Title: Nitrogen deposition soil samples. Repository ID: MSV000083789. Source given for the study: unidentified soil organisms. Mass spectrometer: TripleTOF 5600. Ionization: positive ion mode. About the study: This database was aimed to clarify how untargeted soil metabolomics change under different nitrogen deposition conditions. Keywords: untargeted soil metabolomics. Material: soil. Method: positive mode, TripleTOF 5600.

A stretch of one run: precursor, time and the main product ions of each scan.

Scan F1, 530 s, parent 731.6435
m/e          RA
170.0111     8
184.0280     19
282.2820     65
309.2427     100
309.7379     49
309.7590     5
339.2050     76
339.2220     34
449.3586     20
449.8497     7
449.8707     20
450.3015     81
450.3427     13
450.3670     55
450.8719     91
451.3610     20
591.0089     11
591.4781     11
591.5108     52
619.4773     31
695.6633     24
697.4414     65

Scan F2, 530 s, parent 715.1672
m/e          RA
147.0840     7
165.0877     6
181.0882     11
282.2722     5
283.2816     5
293.2632     59
293.7663     16
302.7737     5
433.2433     8
433.8993     100
434.3258     14
434.3999     22
442.9131     16
574.5303     100
575.0334     71
644.4589     10
661.5451     10
697.4414     7
697.5626     17

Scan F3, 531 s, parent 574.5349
m/e          RA
85.1025      4
95.0866      5
211.1672     5
275.1715     12
282.2828     48
293.2620     100
293.7596     72
302.2714     39
304.2568     25
345.2519     13
433.9005     57
434.3976     12
520.4263     11
538.4501     58
538.4744     6
556.4477     62
556.4779     8

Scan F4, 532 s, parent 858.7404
m/e          RA
95.0838      4
97.1014      4
111.1168     5
361.3857     7
379.3908     50
397.3963     8
400.3192     5
415.4118     100
577.4750     23

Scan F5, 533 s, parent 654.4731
m/e          RA
107.0499     18
131.0484     7
133.0648     57
135.1243     11
145.0641     22
147.0774     18
147.0868     8
149.0963     10
163.0766     20
165.0864     7
181.0861     26
189.0907     7
207.0950     12
227.1167     7
247.2544     14
249.1463     9
265.2543     15
277.1139     8
282.2790     100
331.1565     12
373.1911     59
637.5121     9

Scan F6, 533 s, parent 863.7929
m/e          RA
301.2518     100
301.7489     13
441.8870     87
442.3924     32
582.4880     13
582.5211     64
583.0239     31

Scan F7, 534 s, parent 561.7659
m/e          RA
81.0743      8
83.0859      8
97.0993      4
135.1159     7
151.1434     5
153.1259     4
245.2336     13
247.2388     21
263.2356     15
265.2535     9
280.2667     21
282.2794     100

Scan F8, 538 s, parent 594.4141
m/e          RA
247.2423     13
265.2530     14
282.2795     100
379.3932     4
559.3911     6

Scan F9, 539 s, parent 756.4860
m/e          RA
145.0645     13
163.0763     26
189.0912     10
229.1618     11
247.2409     18
265.2507     13
282.2784     100
325.1375     11
355.3069     13
362.1840     18
384.3295     52
401.3542     15
419.2513     20
457.2167     29
474.3090     22
475.3286     46
665.5875     23
685.4671     10
738.5672     14
739.4677     10
739.5925     14
756.4750     56

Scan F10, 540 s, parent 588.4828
m/e          RA
97.1029      4
133.0992     6
189.1619     9
207.1720     6
225.1869     9
244.2241     4
264.2685     27
265.2516     13
280.2643     5
282.2781     38
300.2894     24
305.2706     10
306.2806     7
308.2947     6
516.4347     5
534.4448     12
534.4647     5
552.4546     77
553.4280     7
570.4677     100
570.4905     25
571.4805     4

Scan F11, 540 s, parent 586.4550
m/e          RA
107.0893     5
133.0846     6
133.1002     4
135.1128     5
287.2652     9
304.2598     97
304.2903     9
305.2628     100
405.2576     4
491.3716     38
533.3908     6
533.4240     5
533.4982     8
550.4327     11
550.4734     9
551.4208     9
568.4431     5
569.4202     22
586.4500     30

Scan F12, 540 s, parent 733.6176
m/e          RA
304.2644     11
305.2546     19
331.2664     12
339.2992     12
340.2983     16
349.2729     37
359.3334     35
377.3445     11
421.3210     14
607.5483     11
625.5185     11
625.5618     70
643.5649     100
661.5625     13
680.5390     17
697.5400     15
698.5924     12
715.5104     13
715.5635     21
715.6127     16
717.2847     12
717.3561     22

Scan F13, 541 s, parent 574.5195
m/e          RA
149.1296     5
247.2411     14
265.2511     13
279.2460     5
282.2785     100
305.2619     6
455.3413     6

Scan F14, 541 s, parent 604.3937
m/e          RA
69.0750      8
87.0460      14
95.0838      7
121.0668     14
123.1215     6
163.0743     13
163.1477     7
177.1261     61
177.1619     7
203.1767     8
207.1003     61
263.1674     100
282.2896     11
335.1258     39
387.3128     21
405.3185     38
433.3046     11
447.3253     11
465.3429     38
569.4250     10
586.4327     10
586.5062     13

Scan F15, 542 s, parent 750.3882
m/e          RA
80.0503      73
105.0691     39
219.0855     10
285.1679     10
311.1099     9
313.1324     6
315.1902     12
411.2005     11
431.2258     42
511.2397     20
549.2629     31
549.2820     18
549.3091     12
551.3153     29
671.3520     86
679.5040     14
715.5359     5
723.5745     47
723.6158     100
732.5471     28
750.3881     57

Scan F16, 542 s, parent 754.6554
m/e          RA
282.2821     34
363.3264     6
381.3346     12
427.3586     5
437.3645     41
455.3740     100
473.3773     4
683.5231     4
736.5826     15
750.5898     4

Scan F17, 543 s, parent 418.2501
m/e          RA
46.0701      15
67.0569      14
81.0695      7
83.0491      15
91.0568      5
93.0733      16
101.0621     28
105.0693     17
111.0422     29
129.0556     97
191.1046     31
201.1098     67
274.2248     69
372.2501     43
383.3313     54
401.2206     100
418.2458     91

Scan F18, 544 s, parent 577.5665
m/e          RA
81.0716      5
95.0855      4
97.0655      5
97.1019      4
149.1323     4
247.2435     6
270.2813     32
282.2798     70
291.2661     7
296.2948     26
397.3476     100
398.3502     11
415.3598     10

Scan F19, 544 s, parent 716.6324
m/e          RA
155.0885     4
353.2682     7
382.3091     12
384.3267     24
399.3362     14
400.3334     6
401.3516     17
663.5112     7
663.5801     100
663.6306     9
681.5971     22
698.4325     5
698.5890     6
699.5974     61

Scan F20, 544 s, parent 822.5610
m/e          RA
99.0790      9
137.1306     9
243.1282     15
337.3456     100
338.3623     12
351.2605     12
365.3507     18
382.3174     10
384.3464     11
449.2965     11
467.3798     20
507.3857     22
607.4598     19
607.4999     10
625.4633     75
625.4920     23
643.4814     10
663.5566     10
769.5215     11
769.5588     25
787.4939     14
787.6021     14

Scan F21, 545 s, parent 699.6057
m/e          RA
355.3017     6
365.2936     5
382.3158     12
384.3271     26
399.3390     18
401.3530     21
663.5825     100
664.5601     5
681.5894     32
699.6075     25

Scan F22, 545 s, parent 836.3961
m/e          RA
185.1161     2
193.1235     5
247.1741     2
287.2008     3
293.0169     5
305.2126     3
447.1147     6
475.3050     2
479.3104     2
497.3264     3
547.3541     2
558.2028     3
559.2062     49
585.2233     2
751.3108     4
768.3350     3
769.3325     27
769.3806     2
787.3448     50
834.4128     3
836.3951     100

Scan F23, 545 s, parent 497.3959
m/e          RA
69.0713      9
140.0727     28
168.0663     100
253.2448     4
294.3125     18
497.3907     9

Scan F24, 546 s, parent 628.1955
m/e          RA
73.0478      9
207.0318     11
223.0641     30
266.9982     37
281.0508     32
297.0858     9
341.0182     24
355.0706     100
371.1021     61
429.0836     14
445.1231     17

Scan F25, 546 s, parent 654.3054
m/e          RA
80.0508      9
107.0511     11
121.0659     7
133.0635     8
159.0790     7
163.0761     16
189.0897     7
207.0324     12
267.0089     14
281.0535     21
282.2835     14
307.1351     7
311.2679     7
313.2691     8
601.4334     6
601.4484     13
619.2588     8
619.4303     8
619.5111     16
637.4372     6
637.4835     34
654.3040     100

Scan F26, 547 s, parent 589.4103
m/e          RA
145.0266     15
177.0556     100
282.2785     16
291.2694     16
409.3456     81
427.3610     25
554.4792     5
589.4031     91

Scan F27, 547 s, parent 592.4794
m/e          RA
373.3459     5
391.3593     11
409.3647     11
465.3965     22
483.4030     19
539.4228     4
557.4414     100

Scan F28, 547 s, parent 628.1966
m/e          RA
73.0477      9
207.0319     11
223.0637     28
266.9987     35
281.0511     26
297.0816     7
341.0195     22
355.0698     100
371.1011     69
429.0855     13
445.1205     15

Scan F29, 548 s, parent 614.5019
m/e          RA
80.0515      6
93.0731      6
95.0862      4
97.0618      8
111.0799     9
119.0813     7
135.1215     5
217.1972     6
235.2013     6
253.2204     7
282.2762     21
327.2504     55
359.0688     12
475.3681     14
561.4231     10
561.4542     20
579.4536     100
596.4816     10

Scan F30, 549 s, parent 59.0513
m/e          RA
41.0430      6
42.0118      15
43.0200      100

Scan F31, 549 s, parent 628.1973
m/e          RA
73.0475      11
135.1172     5
207.0309     11
223.0616     18
265.0252     5
266.9974     31
281.0490     30
297.0810     9
324.9824     4
341.0240     23
355.0699     100
371.1025     59
429.0837     12
445.1172     16
469.3128     6
593.4734     6

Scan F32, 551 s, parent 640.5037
m/e          RA
86.0967      28
93.0692      6
132.1008     15
143.0699     7
157.1325     10
185.1268     14
203.1367     59
212.1138     6
284.2896     7
316.2174     15
393.3453     51
421.3437     100
439.3530     6
451.3523     6
510.3909     64
587.4642     17
605.4525     7
605.4734     7
605.5220     17
623.4536     5
623.4736     58
623.5009     21

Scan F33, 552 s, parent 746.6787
m/e          RA
384.3249     35
401.3539     31
665.5971     100
683.6067     19
701.6199     44
746.6783     4

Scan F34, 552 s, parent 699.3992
m/e          RA
382.3085     16
382.3870     5
384.3271     40
399.3365     15
400.3273     8
401.3460     8
417.3394     7
646.4263     4
663.5793     100
664.4944     14
681.4841     6
681.5889     70
681.6285     11
682.5168     10

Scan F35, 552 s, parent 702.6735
m/e          RA
105.0703     4
131.0858     5
355.3001     4
356.3032     11
368.3025     4
384.3258     32
385.3289     60
401.3524     33
402.3558     44
666.5992     100
667.6071     5
684.6108     27

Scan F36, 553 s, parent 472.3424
m/e          RA
95.0860      8
109.1016     4
121.1034     7
131.0836     7
171.1113     6
173.1351     27
177.1648     12
187.1482     17
189.1640     6
201.1625     8
213.1596     10
219.1384     19
239.1781     11
307.2338     6
363.3044     100
401.3844     5
409.3143     23
419.3772     5
437.3850     5
437.4012     10
472.3462     27

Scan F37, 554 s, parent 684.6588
m/e          RA
365.3608     5
366.3627     5
382.3847     14
383.3904     17
384.3255     11
384.3908     8
385.3303     16
401.3562     9
402.3546     13
646.6278     12
648.6376     100
666.6058     81
684.6613     63

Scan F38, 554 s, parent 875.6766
m/e          RA
116.9681     4
195.0361     20
381.3718     4
381.3929     10
383.3939     5
384.3914     4
645.6296     100
648.6383     11
663.5981     5
663.6415     38
681.6489     93
875.6741     27

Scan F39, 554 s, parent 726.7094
m/e          RA
364.3605     6
381.3858     20
645.6288     84
663.6456     21
663.6877     5
681.6500     57
723.5998     100

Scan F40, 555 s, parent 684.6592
m/e          RA
365.3614     5
381.3816     5
382.3897     15
383.3903     18
384.3252     9
384.3927     11
385.3338     17
401.3557     10
402.3565     14
646.6254     5
646.6490     5
648.6370     100
666.5601     5
666.5998     36
666.6449     17
684.6533     45

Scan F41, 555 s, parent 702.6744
m/e          RA
356.3025     8
384.3247     37
385.3279     49
401.3517     22
402.3550     66
666.5964     100
667.6066     5
684.6074     26

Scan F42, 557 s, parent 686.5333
m/e          RA
105.0697     5
384.3286     9
385.3320     11
386.3406     13
387.3441     26
401.3515     8
402.3555     6
403.3670     8
404.3761     8
668.6082     100

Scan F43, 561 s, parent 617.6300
m/e          RA
306.2869     19
310.3120     31
332.2987     76
333.2902     100
333.3055     22
334.3067     32

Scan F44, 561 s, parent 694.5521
m/e          RA
72.0836      9
86.0976      20
186.1484     9
231.1670     50
284.3008     10
311.3130     8
344.2597     13
366.3373     5
384.3457     7
385.2337     5
411.3351     17
413.2648     17
419.3637     26
447.3576     100
448.3647     5
464.3862     15
465.3557     17
465.3867     13
536.4288     6
564.4343     50
677.5143     94
677.5539     21

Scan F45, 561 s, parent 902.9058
m/e          RA
275.2719     6
284.2967     38
293.2840     8
310.3098     100
593.5983     20
619.6245     21

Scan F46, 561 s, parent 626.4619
m/e          RA
95.0858      5
98.1069      5
107.0840     5
111.1143     11
151.1483     4
199.1449     4
275.2791     5
276.2759     5
310.3129     12
311.3131     15
312.3153     8
317.2810     6
383.3631     5
393.3512     68
411.3134     7
411.3632     100
429.3664     17
429.3888     18
447.3807     11

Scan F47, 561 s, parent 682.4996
m/e          RA
100.1124     4
364.3589     5
365.3627     6
381.3857     9
382.3884     25
646.6304     100
646.6856     4
664.6406     35

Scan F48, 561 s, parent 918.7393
m/e          RA
191.0513     4
364.3559     6
381.3880     6
382.3894     12
383.3696     6
393.3514     28
411.3586     100
429.3723     26
447.3773     33
573.4103     10
609.4293     16
646.6453     5

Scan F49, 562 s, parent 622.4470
m/e          RA
83.0855      6
97.1011      5
100.0758     4
109.0997     5
123.1160     4
135.1162     5
136.1209     4
275.2690     10
276.2736     12
277.2766     12
278.2815     5
293.2803     9
294.2875     12
295.2871     16
296.2934     5
310.3089     49
311.3123     88
312.3163     100
313.3188     32

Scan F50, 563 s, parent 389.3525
m/e          RA
80.0508      100
305.2664     10

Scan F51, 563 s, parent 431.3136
m/e          RA
80.0498      9
93.0689      5
105.0724     1
122.0938     5
151.0807     10
153.0865     1
195.0326     2
395.3529     4
413.3444     9
431.3112     100

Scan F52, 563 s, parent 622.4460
m/e          RA
81.0703      4
83.0852      5
97.1012      4
111.1162     6
135.1152     5
275.2710     11
276.2809     11
277.2807     8
293.2838     10
294.2868     16
295.2909     14
296.2929     7
310.3087     32
311.3147     82
312.3171     100
313.3203     35
622.4480     10

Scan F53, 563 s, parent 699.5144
m/e          RA
149.0204     13
275.2667     9
382.3010     12
384.3246     19
384.3422     8
386.3476     6
390.3014     4
390.3334     6
390.3709     8
399.3374     22
401.3622     6
487.3409     6
556.4182     13
586.4194     24
599.4197     5
600.4360     14
645.4688     5
663.5807     100
681.4401     6
681.4888     13
681.5570     21
681.6073     31

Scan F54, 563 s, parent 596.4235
m/e          RA
95.0869      8
123.1166     4
149.1271     5
284.2938     94
285.2983     100
286.3025     78
287.3037     27
294.2869     10
295.2962     11
310.3082     18
311.3113     31
312.3193     39
313.3228     16

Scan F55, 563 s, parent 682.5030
m/e          RA
100.1124     4
245.1830     5
310.3081     7
365.3588     5
381.3813     9
382.3836     26
646.6292     100
664.6382     27
665.5139     8

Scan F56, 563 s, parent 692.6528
m/e          RA
100.1096     7
111.1152     5
123.1150     7
212.1995     6
271.2345     5
275.2679     7
284.2933     20
293.2863     13
310.3084     100
329.3122     6
347.3311     34
365.3360     69
365.3576     40
381.3823     59
382.3806     56
382.3988     28
383.2113     8
383.3335     14
393.3446     10
495.4071     8
646.6147     27
646.6373     35

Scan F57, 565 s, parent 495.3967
m/e          RA
67.0576      24
83.0855      27
85.0634      34
105.0734     30
107.0911     30
169.1178     100
186.1438     30
477.4050     64

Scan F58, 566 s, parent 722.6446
m/e          RA
133.0864     4
310.3093     4
364.3556     9
365.3568     7
381.3855     17
382.3878     26
413.2664     56
413.3410     100
646.6335     16
669.6248     4
687.6180     5
722.6476     10

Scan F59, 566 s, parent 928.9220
m/e          RA
293.2964     7
310.3107     100
373.2725     17
619.6174     71

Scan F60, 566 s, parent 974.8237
m/e          RA
245.1871     20
293.2875     5
310.3016     4
310.3208     11
358.2729     5
421.3459     12
506.4264     6
534.4245     10
552.4377     27
637.5151     7
647.4807     11
665.5203     100
